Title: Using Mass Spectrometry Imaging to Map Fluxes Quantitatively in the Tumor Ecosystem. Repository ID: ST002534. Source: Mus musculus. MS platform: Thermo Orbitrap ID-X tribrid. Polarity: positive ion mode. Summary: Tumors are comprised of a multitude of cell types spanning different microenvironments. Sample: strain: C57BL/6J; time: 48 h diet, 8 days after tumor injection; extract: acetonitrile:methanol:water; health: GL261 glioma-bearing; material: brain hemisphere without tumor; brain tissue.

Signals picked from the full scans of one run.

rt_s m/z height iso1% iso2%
332 212.092 1.4e5 - -
332 92.036 1.4e5 - -
332 335.105 9.8e4 - -
332 235.913 8.6e4 - -
334 144.982 9.6e5 4 47
334 92.037 5.4e5 4 -
334 81.045 1.0e5 - -
334 233.915 9.5e4 - -
335 104.071 2.5e5 - -
335 121.966 1.5e5 - -
339 212.092 1.7e5 - -
339 171.113 1.5e5 - -
341 81.045 1.3e5 - -
341 122.096 1.1e5 - -
343 102.128 1.4e5 6 -
343 79.042 1.4e5 5 21
350 79.042 1.3e5 - -
352 385.129 2.0e5 18 8
352 92.036 1.4e5 - -
352 390.146 1.1e5 34 19
354 238.130 1.5e5 6 -
354 91.029 1.1e5 - -
356 102.055 4.0e5 3 -
356 122.096 1.0e5 - -
358 128.017 3.4e5 - -
360 120.066 1.7e6 3 -
360 212.095 1.1e6 8 4
360 102.055 4.9e5 3 -
360 74.060 3.0e5 - -
360 564.175 1.0e5 43 -
360 102.054 9.2e4 15 -
361 559.158 2.4e5 17 14
361 136.062 2.2e5 15 -
361 426.048 1.4e5 - -
363 348.070 7.3e6 13 7
363 353.087 3.6e6 25 18
363 352.084 6.5e5 - -
363 351.080 6.0e5 - -
363 258.104 5.2e5 21 11
363 356.097 3.5e5 - -
363 357.100 1.5e5 28 -
363 751.095 1.0e5 - -
363 184.073 8.9e4 - -
365 258.110 2.2e7 12 5
365 126.022 1.8e7 2 4
365 261.120 1.3e7 5 1
365 132.076 1.3e7 - -
365 251.037 2.0e6 3 7
365 104.107 1.3e6 4 -
365 501.066 8.0e5 11 12
365 626.081 4.4e5 13 19
365 108.011 3.7e5 - -
365 376.051 3.5e5 - -
365 104.106 2.4e5 - -
365 598.100 1.7e5 16 -
365 723.115 1.6e5 22 -
365 362.084 1.2e5 - -
365 127.021 9.9e4 - -
367 258.106 2.1e6 13 3
367 102.128 1.8e5 - -
367 261.111 1.1e5 - -
367 184.073 1.0e5 - -
368 90.055 3.6e6 6 2
368 90.054 7.4e5 - -
368 261.114 2.7e5 19 -
368 261.144 1.1e5 - -
370 114.065 1.1e5 - -
370 284.106 8.1e4 - -
372 132.077 1.4e8 4 1
372 132.075 1.8e7 - -
372 389.180 3.6e5 22 -
372 392.190 2.6e5 - -
373 132.072 4.8e5 - -
373 519.231 2.3e5 - -
373 133.072 2.1e5 - -
373 132.069 1.9e5 - -
373 132.086 1.1e5 - -
373 122.096 8.3e4 - -
375 525.285 3.8e5 36 -
375 173.477 3.4e5 - -
377 263.146 2.4e6 8 -
377 133.074 1.5e6 6 -
377 114.066 1.3e6 4 -
377 312.105 1.1e6 - -
377 308.091 1.0e6 18 5
377 310.098 4.1e5 - -
377 88.057 2.0e5 - -
377 135.066 1.9e5 - -
377 132.067 1.3e5 - -
377 179.048 1.1e5 - -
377 93.065 9.5e4 - -
377 444.177 9.2e4 - -
377 132.093 8.7e4 - -
379 132.077 1.7e8 6 1
379 90.055 8.1e6 2 -
379 313.108 2.2e6 33 25
379 133.078 1.5e6 - -
379 311.101 8.1e5 - -
379 134.063 4.5e5 - -
379 92.037 4.0e5 - -
379 149.064 3.8e5 - -
379 173.478 3.7e5 - -
379 104.062 1.5e5 - -
379 105.065 1.4e5 - -
379 668.130 9.6e4 - -
379 154.059 8.2e4 - -
380 153.077 3.2e6 - -
380 151.070 2.5e6 14 18
380 152.074 2.5e6 18 -
380 150.067 1.2e6 - -
380 669.134 2.8e5 31 -
380 664.117 2.7e5 35 -
380 106.068 2.4e5 - -
380 150.066 1.6e5 - -
382 129.066 1.4e5 - -
384 151.071 3.7e6 9 12
384 150.067 2.0e6 18 17
384 134.062 1.8e6 - -
384 133.059 1.7e6 - -
384 149.064 7.2e5 - -
384 86.051 6.5e5 - -
384 106.068 3.8e5 - -
384 105.065 2.9e5 - -
384 148.061 2.7e5 - -
384 131.053 2.7e5 - -
384 130.049 2.2e5 - -
384 104.062 2.2e5 - -
384 282.120 1.7e5 - -
384 219.136 1.0e5 - -
384 103.058 9.3e4 - -
385 149.082 5.2e5 - -
385 81.045 9.3e4 - -
387 149.083 3.9e6 3 24
387 88.058 1.6e6 - -
387 148.080 1.4e6 - -
387 147.076 1.3e6 17 -
387 87.054 1.2e6 - -
387 85.048 4.8e5 - -
387 87.054 2.8e5 - -
387 147.075 1.9e5 - -
387 85.047 1.1e5 - -
389 152.093 7.8e6 - -
389 135.067 7.0e6 - -
389 151.090 6.0e6 20 -
389 134.063 5.9e6 19 -
389 131.053 1.6e6 - -
389 130.050 1.3e6 15 -
389 86.051 1.1e6 - -
389 134.061 9.5e5 - -
389 149.081 5.9e5 20 21
389 84.044 2.1e5 - -
389 105.084 1.7e5 - -
389 104.081 1.2e5 - -
389 146.092 1.1e5 - -
389 103.078 1.1e5 - -
389 150.106 8.7e4 - -
391 132.057 3.7e6 - -
391 132.055 6.0e5 - -
391 88.057 3.5e5 - -
391 86.050 2.5e5 - -
391 138.057 1.6e5 - -
392 184.073 7.7e6 6 1
392 107.080 3.6e6 4 -
392 90.073 2.0e6 - -
392 184.071 1.0e6 11 4
392 88.047 6.6e5 - -
392 106.076 5.7e5 - -
392 90.073 4.6e5 - -
392 88.047 1.5e5 - -
392 136.051 1.3e5 - -
392 182.075 1.1e5 - -
394 106.077 4.5e6 15 3
394 90.054 4.0e6 - -
394 89.070 2.1e6 - -
394 88.067 1.7e6 - -
394 105.074 1.7e6 - -
394 89.050 4.9e5 - -
394 89.069 4.4e5 - -
394 138.058 4.2e5 - -
394 88.066 3.7e5 - -
394 105.073 3.1e5 - -
394 86.060 2.1e5 - -
394 91.049 1.8e5 - -
394 206.055 1.0e5 - -
394 176.102 8.5e4 - -
396 108.084 8.9e6 - -
396 107.081 6.5e6 2 -
396 91.057 4.9e6 0 1
396 108.083 2.5e6 - -
396 91.057 1.5e6 1 2
396 106.076 1.3e6 - -
396 90.053 1.2e6 - -
396 73.047 5.4e5 - -
396 367.139 3.2e5 16 -
396 137.055 3.1e5 - -
396 73.046 2.1e5 - -
397 106.077 5.4e6 - -
397 89.050 1.0e6 - -
397 72.044 3.6e5 - -
397 87.063 3.0e5 - -
